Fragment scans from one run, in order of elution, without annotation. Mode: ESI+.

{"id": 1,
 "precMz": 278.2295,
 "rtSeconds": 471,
 "peaks": {"134.058": 115,"135.048": 97,"149.023": 274,"149.045": 106,"151.061": 999,"159.080": 91,"166.086": 340,"167.096": 124,"187.145": 84,"211.013": 111,"213.132": 91,"220.960": 95,"239.811": 95,"258.006": 91}}

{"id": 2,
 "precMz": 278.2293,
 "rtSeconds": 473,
 "peaks": {"102.143": 142,"134.056": 173,"144.111": 125,"148.970": 125,"149.029": 167,"151.062": 999,"152.059": 398,"166.086": 810,"211.917": 134,"217.023": 159,"258.275": 125,"261.280": 136,"265.090": 134,"266.125": 150}}

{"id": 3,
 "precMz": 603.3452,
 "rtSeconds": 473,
 "peaks": {"157.116": 58,"165.070": 58,"215.150": 59,"253.196": 59,"262.111": 58,"281.118": 69,"292.857": 62,"312.915": 76,"313.176": 999,"314.181": 204,"461.226": 58,"477.232": 61,"600.414": 74,"601.385": 65}}

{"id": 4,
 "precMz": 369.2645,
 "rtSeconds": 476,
 "peaks": {"117.070": 123,"197.135": 140,"299.000": 133,"299.193": 135,"301.138": 161,"303.969": 135,"307.204": 159,"310.163": 133,"327.227": 999,"328.228": 677,"344.186": 125,"345.232": 147,"351.213": 133,"367.224": 419}}

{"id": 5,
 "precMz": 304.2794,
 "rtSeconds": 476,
 "peaks": {"108.091": 999,"147.107": 657,"151.149": 588,"166.168": 602,"191.171": 767,"193.096": 616,"195.109": 644,"201.169": 931,"223.876": 671,"247.893": 644,"259.239": 972,"269.243": 739,"284.104": 862,"287.232": 794}}

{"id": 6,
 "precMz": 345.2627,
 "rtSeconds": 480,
 "peaks": {"119.088": 808,"135.053": 763,"135.079": 645,"137.057": 527,"146.106": 509,"151.109": 736,"161.092": 545,"163.109": 681,"171.112": 999,"172.115": 981,"283.206": 763,"301.216": 627,"329.240": 908,"343.219": 636}}

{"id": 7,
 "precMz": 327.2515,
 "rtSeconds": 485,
 "peaks": {"113.057": 745,"114.090": 745,"115.074": 888,"137.138": 745,"154.085": 967,"157.101": 761,"161.133": 841,"187.145": 904,"260.258": 825,"274.125": 777,"275.154": 841,"298.094": 856,"301.091": 888,"325.215": 999}}

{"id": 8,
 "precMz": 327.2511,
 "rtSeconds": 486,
 "peaks": {"73.976": 889,"137.051": 765,"186.074": 812,"189.012": 921,"203.110": 780,"203.147": 765,"215.176": 749,"222.866": 874,"245.141": 999,"266.264": 780,"268.092": 842,"275.272": 952,"282.243": 859,"319.204": 937}}

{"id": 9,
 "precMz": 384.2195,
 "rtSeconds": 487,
 "peaks": {"165.057": 341,"167.075": 317,"179.063": 379,"190.116": 391,"235.091": 298,"272.069": 999,"273.075": 292,"296.193": 348,"308.127": 310,"318.657": 403,"327.228": 651,"347.058": 515,"351.730": 304,"361.698": 298}}

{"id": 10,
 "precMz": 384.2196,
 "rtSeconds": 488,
 "peaks": {"91.058": 67,"125.129": 62,"159.080": 59,"219.098": 75,"259.121": 67,"272.068": 999,"273.073": 324,"274.075": 95,"288.067": 68,"306.256": 61,"309.775": 62,"319.094": 62,"327.229": 198,"382.237": 99}}

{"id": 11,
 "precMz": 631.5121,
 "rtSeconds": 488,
 "peaks": {"125.829": 88,"226.948": 126,"240.776": 88,"273.116": 94,"327.228": 999,"328.233": 331,"331.155": 97,"345.236": 256,"346.242": 126,"362.928": 117,"375.707": 99,"378.989": 95,"437.269": 90,"629.344": 113}}

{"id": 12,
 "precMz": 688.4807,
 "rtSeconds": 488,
 "peaks": {"158.975": 42,"272.066": 28,"325.229": 37,"327.227": 129,"328.234": 32,"345.237": 58,"384.193": 999,"385.194": 367,"386.201": 64,"402.208": 79,"403.208": 42,"403.242": 33,"425.213": 29,"685.417": 26}}

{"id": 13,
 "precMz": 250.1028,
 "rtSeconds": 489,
 "peaks": {"105.034": 165,"133.104": 65,"139.038": 92,"151.052": 66,"176.020": 63,"176.062": 144,"177.070": 178,"178.077": 73,"181.066": 65,"203.072": 145,"204.079": 174,"223.068": 61,"232.075": 999,"233.077": 126}}

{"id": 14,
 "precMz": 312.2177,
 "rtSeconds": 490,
 "peaks": {"105.072": 50,"139.006": 67,"140.920": 65,"150.085": 50,"151.132": 59,"178.173": 60,"180.141": 97,"204.084": 48,"227.099": 69,"228.045": 56,"228.102": 999,"229.103": 75,"230.097": 106,"254.130": 50}}

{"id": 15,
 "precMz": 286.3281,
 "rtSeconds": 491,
 "peaks": {"124.123": 878,"125.142": 999,"137.005": 689,"154.080": 913,"156.890": 741,"175.108": 758,"190.163": 723,"193.064": 672,"205.189": 706,"217.193": 637,"227.177": 982,"255.271": 758,"284.237": 689,"284.299": 982}}

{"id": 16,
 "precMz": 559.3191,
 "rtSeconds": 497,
 "peaks": {"105.070": 59,"137.059": 100,"319.129": 63,"320.130": 55,"339.135": 999,"340.139": 481,"341.134": 88,"413.188": 91,"424.199": 80,"425.210": 87,"428.207": 378,"429.211": 104,"444.195": 65,"445.215": 58}}

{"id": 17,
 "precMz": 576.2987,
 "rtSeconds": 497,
 "peaks": {"105.059": 111,"176.081": 100,"228.078": 98,"355.110": 999,"356.110": 380,"357.112": 159,"377.275": 111,"399.248": 88,"428.211": 201,"429.217": 107,"430.213": 92,"444.183": 185,"445.179": 143,"467.208": 94}}

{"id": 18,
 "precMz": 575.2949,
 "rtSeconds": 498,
 "peaks": {"145.102": 118,"238.048": 98,"244.917": 102,"311.076": 108,"327.172": 118,"355.108": 999,"356.110": 304,"428.204": 137,"444.187": 255,"445.192": 149,"446.178": 106,"495.077": 98,"564.293": 108,"573.389": 110}}

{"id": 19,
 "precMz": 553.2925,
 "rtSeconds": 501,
 "peaks": {"99.086": 245,"195.090": 274,"216.109": 259,"220.932": 269,"225.130": 250,"277.131": 255,"281.098": 255,"283.166": 269,"298.221": 245,"311.213": 283,"419.185": 341,"518.842": 269,"550.347": 351,"551.337": 999}}

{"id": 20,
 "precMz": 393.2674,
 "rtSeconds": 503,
 "peaks": {"163.152": 765,"232.107": 999,"247.104": 843,"289.111": 796,"290.114": 734,"305.992": 827,"312.716": 749,"342.159": 827,"349.186": 734,"350.220": 905,"351.185": 780,"353.270": 718,"368.168": 812,"391.231": 812}}

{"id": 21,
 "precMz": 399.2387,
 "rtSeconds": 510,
 "peaks": {"399.214": 999}}

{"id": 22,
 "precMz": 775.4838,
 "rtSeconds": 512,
 "peaks": {"399.210": 999,"400.213": 256,"401.206": 101}}

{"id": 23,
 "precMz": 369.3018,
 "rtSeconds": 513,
 "peaks": {"123.111": 517,"215.170": 999,"237.112": 611,"270.309": 611,"305.098": 517,"324.015": 552,"327.683": 599,"332.687": 564,"335.930": 576,"349.249": 787,"351.159": 529,"356.182": 552,"363.710": 576,"367.212": 834}}

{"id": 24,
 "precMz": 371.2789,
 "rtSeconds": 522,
 "peaks": {"147.116": 645,"149.148": 469,"157.104": 451,"164.105": 433,"220.922": 495,"273.125": 548,"293.267": 433,"294.194": 433,"306.186": 478,"328.175": 522,"347.654": 469,"357.271": 433,"369.245": 999,"369.272": 805}}

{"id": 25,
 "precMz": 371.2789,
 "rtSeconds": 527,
 "peaks": {"99.025": 711,"165.054": 711,"165.077": 711,"166.060": 772,"178.064": 999,"187.777": 636,"191.086": 681,"205.922": 742,"288.939": 832,"315.341": 772,"328.148": 651,"340.204": 893,"341.241": 832,"342.240": 636}}

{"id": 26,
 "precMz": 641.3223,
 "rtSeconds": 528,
 "peaks": {"157.104": 659,"226.949": 804,"257.192": 628,"360.837": 618,"371.256": 804,"372.244": 608,"444.178": 608,"475.425": 628,"503.254": 577,"580.399": 587,"639.258": 814,"639.310": 608,"639.393": 999,"639.403": 855}}

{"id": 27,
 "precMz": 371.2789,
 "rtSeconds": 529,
 "peaks": {"192.087": 597,"195.027": 551,"235.120": 517,"273.148": 540,"273.220": 528,"301.161": 528,"301.210": 999,"302.038": 563,"328.225": 517,"339.224": 517,"341.241": 907,"345.160": 574,"349.102": 597,"369.263": 631}}

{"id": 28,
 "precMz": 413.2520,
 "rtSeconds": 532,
 "peaks": {"110.033": 371,"279.973": 314,"293.004": 433,"301.206": 999,"352.726": 339,"364.921": 402,"371.163": 427,"371.261": 936,"372.254": 496,"390.227": 383,"411.054": 358,"411.169": 327,"411.271": 440,"411.308": 320}}

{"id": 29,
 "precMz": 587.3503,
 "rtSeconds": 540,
 "peaks": {"108.055": 94,"166.097": 106,"167.109": 88,"209.142": 87,"285.063": 88,"312.106": 92,"319.133": 106,"336.268": 88,"339.136": 999,"340.138": 266,"341.179": 87,"357.158": 95,"428.213": 254,"429.209": 167}}

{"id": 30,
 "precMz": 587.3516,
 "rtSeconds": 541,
 "peaks": {"151.071": 98,"161.920": 45,"271.161": 54,"319.133": 46,"339.135": 999,"340.136": 140,"372.732": 50,"424.198": 142,"428.210": 280,"429.211": 93,"455.337": 64,"465.211": 44,"585.305": 62,"585.384": 45}}

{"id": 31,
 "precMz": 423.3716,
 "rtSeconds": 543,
 "peaks": {"135.053": 376,"217.158": 357,"226.983": 389,"239.107": 402,"288.928": 999,"303.136": 461,"308.265": 350,"317.151": 467,"318.160": 409,"378.797": 350,"390.102": 357,"397.352": 350,"408.344": 396,"421.233": 487}}

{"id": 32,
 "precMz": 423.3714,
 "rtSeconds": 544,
 "peaks": {"115.077": 494,"165.127": 999,"194.108": 536,"223.143": 505,"288.922": 736,"301.116": 641,"303.136": 515,"318.161": 778,"332.842": 515,"359.244": 620,"372.718": 547,"380.208": 515,"399.194": 515,"400.802": 536}}

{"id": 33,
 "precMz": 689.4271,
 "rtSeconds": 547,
 "peaks": {"165.131": 255,"226.952": 291,"371.234": 246,"381.236": 255,"414.267": 269,"425.170": 999,"426.168": 475,"473.301": 305,"481.261": 269,"652.849": 255,"685.423": 269,"687.285": 771,"687.382": 264,"687.436": 493}}

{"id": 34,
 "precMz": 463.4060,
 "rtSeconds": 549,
 "peaks": {"139.079": 333,"151.074": 314,"159.081": 264,"167.083": 295,"175.110": 283,"197.078": 371,"209.136": 339,"242.277": 352,"261.097": 320,"403.347": 377,"417.380": 283,"423.271": 308,"445.368": 999,"461.222": 270}}

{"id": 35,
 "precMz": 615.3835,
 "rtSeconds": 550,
 "peaks": {"149.951": 529,"184.117": 647,"226.938": 729,"233.089": 576,"263.240": 494,"265.240": 564,"285.144": 529,"327.079": 540,"405.183": 588,"439.299": 599,"529.306": 999,"589.304": 869,"613.323": 705,"613.369": 893}}

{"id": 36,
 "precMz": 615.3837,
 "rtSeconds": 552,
 "peaks": {"148.121": 524,"181.118": 572,"258.170": 553,"413.199": 504,"414.272": 582,"432.932": 562,"438.165": 533,"449.177": 504,"498.867": 543,"510.252": 514,"585.304": 640,"589.302": 795,"613.333": 533,"613.375": 999}}

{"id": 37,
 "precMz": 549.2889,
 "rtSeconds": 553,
 "peaks": {"126.099": 679,"149.094": 693,"207.221": 706,"262.924": 746,"288.924": 999,"357.164": 679,"436.297": 693,"437.310": 826,"472.904": 719,"473.930": 772,"509.309": 852,"518.307": 693,"546.279": 719,"546.361": 879}}

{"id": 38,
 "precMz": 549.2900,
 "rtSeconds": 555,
 "peaks": {"125.053": 505,"148.939": 569,"169.095": 526,"179.107": 505,"181.121": 494,"250.149": 537,"261.110": 473,"277.175": 602,"288.923": 999,"398.148": 526,"481.314": 580,"515.290": 483,"518.312": 516,"546.307": 666}}

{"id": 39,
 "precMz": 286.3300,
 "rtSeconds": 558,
 "peaks": {"111.117": 301,"111.136": 382,"129.073": 323,"149.131": 323,"150.832": 309,"175.148": 375,"183.076": 323,"185.137": 323,"187.149": 338,"204.967": 309,"220.936": 588,"232.979": 301,"284.244": 389,"284.293": 999}}

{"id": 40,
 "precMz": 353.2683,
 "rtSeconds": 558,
 "peaks": {"96.091": 637,"185.129": 474,"220.931": 449,"283.305": 637,"310.168": 500,"331.302": 999}}

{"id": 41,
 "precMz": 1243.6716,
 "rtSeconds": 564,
 "peaks": {"135.000": 47,"234.175": 48,"315.190": 45,"320.199": 52,"398.899": 43,"417.210": 57,"430.912": 44,"473.172": 45,"625.296": 71,"641.280": 999,"642.284": 436,"643.285": 182,"644.294": 92,"1101.954": 47}}

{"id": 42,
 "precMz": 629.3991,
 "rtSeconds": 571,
 "peaks": {"211.159": 406,"230.025": 353,"288.926": 346,"328.196": 599,"356.912": 466,"424.901": 413,"425.888": 393,"497.355": 560,"598.389": 999,"598.814": 393,"598.904": 726,"626.306": 553,"627.354": 693,"627.443": 473}}

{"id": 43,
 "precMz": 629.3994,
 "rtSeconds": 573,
 "peaks": {"159.119": 416,"193.114": 431,"226.949": 983,"251.161": 416,"259.162": 423,"326.882": 431,"350.927": 408,"598.397": 999,"598.899": 703,"600.279": 447,"609.943": 536,"626.306": 416,"627.289": 455,"627.394": 504}}

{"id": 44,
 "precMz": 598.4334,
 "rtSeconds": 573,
 "peaks": {"103.052": 479,"165.098": 398,"220.937": 439,"229.120": 349,"242.938": 374,"315.180": 374,"338.260": 349,"346.779": 349,"369.249": 382,"395.256": 390,"402.294": 349,"587.397": 617,"595.355": 999,"596.417": 577}}

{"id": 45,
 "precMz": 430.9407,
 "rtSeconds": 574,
 "peaks": {"107.091": 103,"127.156": 131,"147.167": 114,"218.102": 587,"219.105": 281,"220.099": 188,"226.950": 874,"293.065": 114,"294.938": 97,"428.328": 129,"428.727": 99,"429.204": 999,"429.286": 122,"429.321": 186}}

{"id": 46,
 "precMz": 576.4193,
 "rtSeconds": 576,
 "peaks": {"177.112": 327,"199.126": 303,"201.165": 297,"226.953": 757,"232.127": 339,"306.898": 412,"347.246": 466,"447.902": 321,"499.193": 309,"565.400": 303,"565.902": 345,"573.894": 515,"574.407": 999,"574.911": 557}}

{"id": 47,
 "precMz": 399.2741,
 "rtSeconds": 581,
 "peaks": {"126.134": 69,"163.078": 72,"171.001": 100,"177.021": 86,"189.015": 172,"221.151": 77,"225.819": 80,"301.140": 999,"302.146": 259,"310.125": 80,"319.162": 72,"325.198": 76,"397.204": 73,"397.293": 112}}

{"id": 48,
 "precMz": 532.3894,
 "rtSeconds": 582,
 "peaks": {"163.146": 745,"192.049": 650,"194.884": 603,"231.165": 809,"357.144": 745,"361.214": 618,"362.933": 682,"407.072": 666,"430.912": 650,"521.870": 635,"522.388": 635,"525.299": 682,"529.873": 999,"530.405": 698}}

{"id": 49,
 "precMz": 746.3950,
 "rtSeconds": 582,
 "peaks": {"149.112": 55,"195.009": 51,"355.229": 53,"359.178": 51,"377.201": 55,"411.238": 55,"563.939": 60,"640.276": 999,"641.278": 550,"642.275": 271,"643.268": 76,"731.467": 86,"743.436": 62,"744.386": 56}}

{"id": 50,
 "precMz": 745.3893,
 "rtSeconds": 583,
 "peaks": {"640.274": 999,"641.277": 635,"642.278": 241,"643.278": 64,"644.281": 23}}

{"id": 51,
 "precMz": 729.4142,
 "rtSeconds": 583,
 "peaks": {"419.243": 38,"474.821": 34,"533.243": 107,"534.259": 40,"535.261": 53,"609.268": 58,"610.274": 42,"611.285": 43,"624.301": 999,"625.305": 935,"626.309": 259,"627.309": 81,"628.314": 51,"727.500": 34}}

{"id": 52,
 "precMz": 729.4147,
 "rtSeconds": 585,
 "peaks": {"533.247": 57,"609.287": 26,"624.299": 999,"624.396": 21,"625.303": 653,"626.309": 213,"627.310": 35,"727.491": 28}}

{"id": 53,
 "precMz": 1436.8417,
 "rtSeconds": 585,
 "peaks": {"226.949": 133,"373.319": 88,"433.207": 105,"624.298": 999,"625.302": 826,"626.312": 235,"627.311": 185,"628.316": 105,"729.367": 662,"730.373": 672,"731.249": 93,"731.383": 176,"1073.879": 83,"1394.217": 85}}

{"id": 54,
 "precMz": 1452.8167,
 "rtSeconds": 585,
 "peaks": {"226.025": 77,"226.952": 73,"582.789": 73,"639.117": 71,"640.275": 999,"641.276": 799,"642.278": 225,"643.278": 96,"645.260": 93,"745.340": 713,"745.462": 93,"746.346": 391,"747.349": 192,"748.350": 129}}

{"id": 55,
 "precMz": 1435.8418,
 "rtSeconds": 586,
 "peaks": {"240.109": 44,"301.849": 41,"318.951": 44,"357.840": 41,"397.186": 42,"624.300": 999,"625.302": 537,"626.303": 164,"683.205": 42,"723.707": 41,"729.372": 479,"730.375": 238,"731.380": 107,"1407.915": 43}}

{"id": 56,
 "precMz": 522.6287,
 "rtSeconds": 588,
 "peaks": {"133.084": 634,"166.059": 719,"183.139": 682,"184.888": 829,"190.090": 560,"227.104": 573,"270.274": 999,"270.311": 573,"283.273": 609,"388.848": 560,"489.332": 792,"519.830": 609,"520.336": 877,"520.353": 902}}

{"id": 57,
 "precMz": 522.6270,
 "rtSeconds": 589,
 "peaks": {"165.129": 377,"184.891": 584,"225.914": 377,"243.100": 471,"252.229": 377,"252.866": 566,"253.124": 424,"260.154": 481,"272.320": 405,"320.859": 377,"371.143": 387,"388.852": 387,"488.340": 999,"498.002": 377}}

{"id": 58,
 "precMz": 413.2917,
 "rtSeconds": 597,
 "peaks": {"129.051": 314,"132.987": 222,"135.049": 212,"202.167": 236,"226.950": 232,"237.301": 314,"262.953": 222,"299.226": 294,"301.135": 420,"349.203": 222,"367.270": 232,"371.160": 444,"410.471": 999,"411.473": 594}}

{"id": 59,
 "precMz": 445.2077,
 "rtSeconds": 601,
 "peaks": {"116.054": 57,"117.050": 51,"162.041": 57,"172.113": 152,"218.102": 999,"219.105": 209,"220.101": 110,"292.905": 52,"302.236": 62,"306.900": 53,"323.240": 60,"372.111": 51,"442.315": 59,"443.331": 50}}

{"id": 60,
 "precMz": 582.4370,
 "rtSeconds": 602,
 "peaks": {"121.069": 580,"158.961": 483,"219.134": 591,"220.107": 569,"233.119": 494,"256.042": 537,"275.172": 526,"362.921": 494,"476.999": 505,"517.388": 773,"539.300": 537,"574.415": 676,"579.932": 505,"580.929": 999}}

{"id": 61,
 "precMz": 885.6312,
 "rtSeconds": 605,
 "peaks": {"226.953": 54,"286.967": 21,"301.141": 23,"362.918": 22,"413.265": 321,"414.270": 100,"415.273": 38,"430.911": 27,"495.299": 999,"496.303": 313,"497.307": 62,"498.901": 59}}

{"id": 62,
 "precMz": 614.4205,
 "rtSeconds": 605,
 "peaks": {"149.026": 509,"196.977": 259,"226.949": 999,"249.041": 295,"260.057": 295,"263.055": 259,"265.051": 241,"301.004": 247,"319.008": 283,"326.983": 241,"359.093": 244,"428.249": 334,"569.244": 352,"571.243": 292}}

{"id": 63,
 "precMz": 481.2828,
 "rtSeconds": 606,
 "peaks": {"116.052": 30,"172.115": 204,"173.123": 20,"189.017": 32,"190.015": 25,"301.138": 41,"302.140": 28,"346.926": 23,"370.871": 21,"413.266": 999,"414.268": 341,"415.272": 58,"439.126": 57}}

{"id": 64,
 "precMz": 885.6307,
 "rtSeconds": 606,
 "peaks": {"158.963": 74,"170.055": 58,"175.955": 56,"226.950": 143,"323.741": 64,"407.451": 69,"413.265": 213,"414.274": 100,"495.202": 58,"495.298": 999,"496.302": 434,"497.190": 57,"497.314": 76,"686.364": 59}}

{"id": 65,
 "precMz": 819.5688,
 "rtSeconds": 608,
 "peaks": {"226.952": 77,"362.926": 22,"413.267": 33,"427.274": 24,"429.239": 999,"430.243": 251,"430.913": 52,"431.239": 112,"432.243": 36,"749.479": 23}}

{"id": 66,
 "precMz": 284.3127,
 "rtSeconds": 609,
 "peaks": {"122.975": 237,"127.150": 247,"136.973": 237,"146.037": 257,"168.979": 242,"170.975": 346,"186.991": 262,"196.972": 643,"206.971": 752,"208.967": 237,"219.989": 999,"239.119": 237,"240.003": 237,"266.281": 292}}

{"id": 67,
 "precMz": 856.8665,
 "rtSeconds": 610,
 "peaks": {"226.953": 118,"250.210": 44,"294.960": 43,"413.270": 81,"462.422": 45,"462.850": 67,"466.533": 999,"467.537": 393,"468.538": 82,"539.380": 47,"577.855": 41,"793.504": 74,"853.552": 41,"854.549": 48}}

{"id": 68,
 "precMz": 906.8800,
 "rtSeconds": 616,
 "peaks": {"172.114": 620,"173.122": 212,"226.951": 295,"413.265": 241,"414.269": 222,"430.911": 173,"485.118": 999,"486.122": 323,"487.116": 635,"488.118": 190,"517.343": 145,"519.355": 139,"522.590": 434,"838.835": 136}}

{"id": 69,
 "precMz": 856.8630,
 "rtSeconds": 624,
 "peaks": {"222.926": 107,"226.949": 275,"227.949": 107,"317.913": 95,"362.927": 136,"387.259": 95,"401.723": 107,"408.235": 111,"442.781": 103,"466.532": 999,"467.533": 275,"468.536": 150,"560.863": 97,"853.561": 103}}

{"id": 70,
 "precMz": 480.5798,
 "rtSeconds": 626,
 "peaks": {"101.062": 98,"105.066": 155,"135.054": 109,"172.115": 239,"175.070": 111,"247.135": 104,"362.927": 159,"411.197": 100,"413.060": 100,"413.267": 999,"414.271": 283,"415.276": 98,"427.284": 109,"463.362": 98}}

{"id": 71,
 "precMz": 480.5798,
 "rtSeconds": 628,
 "peaks": {"116.057": 723,"169.168": 861,"195.105": 677,"217.052": 692,"226.950": 677,"228.241": 661,"228.265": 999,"257.295": 769,"258.279": 723,"364.993": 922,"414.278": 661,"423.363": 830,"442.157": 692,"470.821": 677}}

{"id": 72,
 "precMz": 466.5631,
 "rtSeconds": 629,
 "peaks": {"190.903": 372,"226.947": 999,"242.281": 438,"264.933": 357,"273.859": 357,"302.908": 598,"321.721": 335,"343.942": 335,"349.292": 350,"360.116": 416,"385.141": 335,"400.970": 365,"463.764": 335,"464.353": 503}}

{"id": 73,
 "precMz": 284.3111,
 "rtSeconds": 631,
 "peaks": {"151.001": 521,"158.149": 576,"177.869": 391,"183.179": 412,"214.047": 380,"229.853": 445,"245.885": 999,"267.283": 391,"270.161": 434}}

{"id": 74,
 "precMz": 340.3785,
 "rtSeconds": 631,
 "peaks": {"112.967": 655,"135.128": 689,"156.146": 861,"199.958": 723,"202.989": 672,"206.878": 620,"240.241": 999,"303.303": 655,"338.342": 999}}

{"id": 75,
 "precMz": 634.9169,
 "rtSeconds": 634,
 "peaks": {"158.964": 439,"219.975": 115,"225.081": 122,"226.949": 999,"228.958": 115,"243.942": 94,"310.093": 94,"362.928": 380,"413.271": 124,"430.918": 575,"431.917": 233,"498.902": 151,"548.325": 94,"561.432": 92}}

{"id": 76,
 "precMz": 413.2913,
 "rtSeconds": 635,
 "peaks": {"107.972": 293,"175.961": 230,"205.167": 225,"284.812": 450,"303.858": 214,"352.279": 230,"362.781": 251,"371.162": 999,"372.166": 293,"410.245": 293,"410.475": 429,"411.271": 225,"411.311": 470,"411.473": 298}}

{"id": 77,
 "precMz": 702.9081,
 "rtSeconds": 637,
 "peaks": {"158.960": 108,"226.949": 687,"294.928": 129,"362.923": 238,"363.932": 79,"430.911": 999,"431.909": 68,"433.087": 62,"498.893": 212,"498.940": 95,"566.883": 340,"634.878": 61,"699.471": 102,"700.439": 65}}

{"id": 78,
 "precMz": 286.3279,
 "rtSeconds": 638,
 "peaks": {"103.973": 80,"114.061": 75,"123.054": 83,"163.071": 74,"217.123": 66,"243.881": 110,"244.012": 74,"244.255": 69,"257.202": 86,"261.906": 80,"277.188": 66,"284.193": 85,"284.293": 999,"284.326": 173}}

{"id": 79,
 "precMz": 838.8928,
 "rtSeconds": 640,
 "peaks": {"158.968": 89,"226.952": 999,"253.881": 97,"294.951": 122,"326.893": 95,"351.173": 89,"362.924": 114,"430.912": 278,"431.241": 93,"431.911": 177,"483.336": 91,"566.890": 623,"634.868": 118,"702.861": 225}}

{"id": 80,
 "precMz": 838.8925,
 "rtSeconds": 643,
 "peaks": {"119.054": 88,"139.079": 99,"158.963": 326,"226.950": 999,"227.956": 86,"240.141": 103,"284.243": 88,"362.924": 158,"430.905": 235,"498.901": 132,"566.891": 280,"567.930": 105,"592.792": 94,"634.871": 138}}

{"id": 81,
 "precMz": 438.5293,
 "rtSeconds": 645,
 "peaks": {"179.123": 201,"181.957": 226,"216.917": 189,"266.212": 205,"273.124": 197,"301.208": 286,"315.154": 209,"320.219": 226,"368.956": 193,"371.164": 999,"398.259": 282,"428.751": 189,"436.385": 218,"436.474": 226}}

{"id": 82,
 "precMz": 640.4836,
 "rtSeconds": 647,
 "peaks": {"214.147": 260,"226.948": 999,"243.169": 260,"265.965": 250,"272.184": 250,"362.923": 343,"430.912": 436,"507.127": 318,"530.878": 255,"629.932": 274,"637.407": 480,"637.969": 406,"638.430": 421,"638.660": 377}}

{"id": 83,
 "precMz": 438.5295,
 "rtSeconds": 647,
 "peaks": {"153.998": 749,"166.135": 816,"211.997": 699,"214.245": 682,"235.128": 799,"243.291": 849,"271.902": 866,"320.867": 866,"322.856": 716,"371.162": 915,"372.159": 999,"422.358": 749,"424.180": 699,"436.216": 716}}

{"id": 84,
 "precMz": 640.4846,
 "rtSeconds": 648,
 "peaks": {"226.951": 902,"283.255": 596,"331.239": 456,"362.926": 999,"388.260": 482,"404.804": 482,"507.129": 535,"508.132": 771,"575.158": 578,"575.780": 482,"637.415": 850,"637.681": 482,"637.952": 990,"638.464": 508}}

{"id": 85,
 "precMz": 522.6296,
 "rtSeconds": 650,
 "peaks": {"158.963": 295,"184.893": 818,"226.951": 511,"252.882": 324,"320.861": 999,"321.876": 341,"368.826": 392,"388.855": 500,"466.932": 307,"499.990": 352,"519.312": 352,"519.342": 449,"520.554": 318,"520.588": 426}}

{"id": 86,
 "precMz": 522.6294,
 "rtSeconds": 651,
 "peaks": {"184.889": 999,"226.953": 366,"242.846": 287,"320.867": 590,"363.433": 271,"365.238": 282,"388.855": 733,"453.169": 398,"456.837": 351,"477.205": 276,"487.265": 287,"490.288": 287,"519.857": 271,"520.575": 276}}

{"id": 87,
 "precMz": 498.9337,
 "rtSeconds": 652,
 "peaks": {"53.959": 86,"158.964": 235,"184.888": 88,"218.192": 95,"226.951": 999,"320.863": 108,"362.930": 373,"430.909": 108,"495.315": 101,"495.842": 88,"496.326": 138,"496.554": 86,"496.584": 144,"496.809": 86}}

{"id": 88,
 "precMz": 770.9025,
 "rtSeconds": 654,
 "peaks": {"158.963": 313,"226.951": 999,"227.953": 147,"294.937": 184,"362.928": 259,"429.210": 139,"430.913": 397,"498.899": 750,"499.917": 121,"566.889": 699,"579.308": 109,"634.880": 260,"702.860": 140,"767.692": 112}}

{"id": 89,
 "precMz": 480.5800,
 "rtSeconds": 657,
 "peaks": {"133.978": 356,"176.029": 417,"206.878": 454,"242.930": 356,"289.232": 401,"312.087": 356,"320.021": 371,"335.695": 417,"374.895": 378,"413.188": 401,"413.261": 507,"418.748": 424,"478.286": 787,"478.535": 999}}

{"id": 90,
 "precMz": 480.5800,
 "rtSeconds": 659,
 "peaks": {"107.969": 903,"225.159": 942,"228.230": 865,"240.264": 846,"242.287": 980,"254.273": 788,"263.123": 692,"268.294": 807,"287.196": 749,"301.228": 730,"308.228": 711,"312.069": 999,"387.078": 807,"441.290": 846}}

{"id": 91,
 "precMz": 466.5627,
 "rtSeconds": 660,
 "peaks": {"160.960": 709,"161.127": 745,"170.028": 672,"191.876": 654,"206.870": 999,"229.899": 854,"242.276": 690,"265.267": 727,"367.245": 945,"381.328": 727,"406.224": 781,"430.906": 908,"464.415": 690,"464.517": 672}}

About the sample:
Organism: Cyanobacteria
Instrument: maXis
Preparation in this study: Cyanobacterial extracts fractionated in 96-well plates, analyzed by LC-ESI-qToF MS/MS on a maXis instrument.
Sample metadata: method: LC-ESI-qToF MS/MS, maXis
Data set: Cyanobacteria
MassIVE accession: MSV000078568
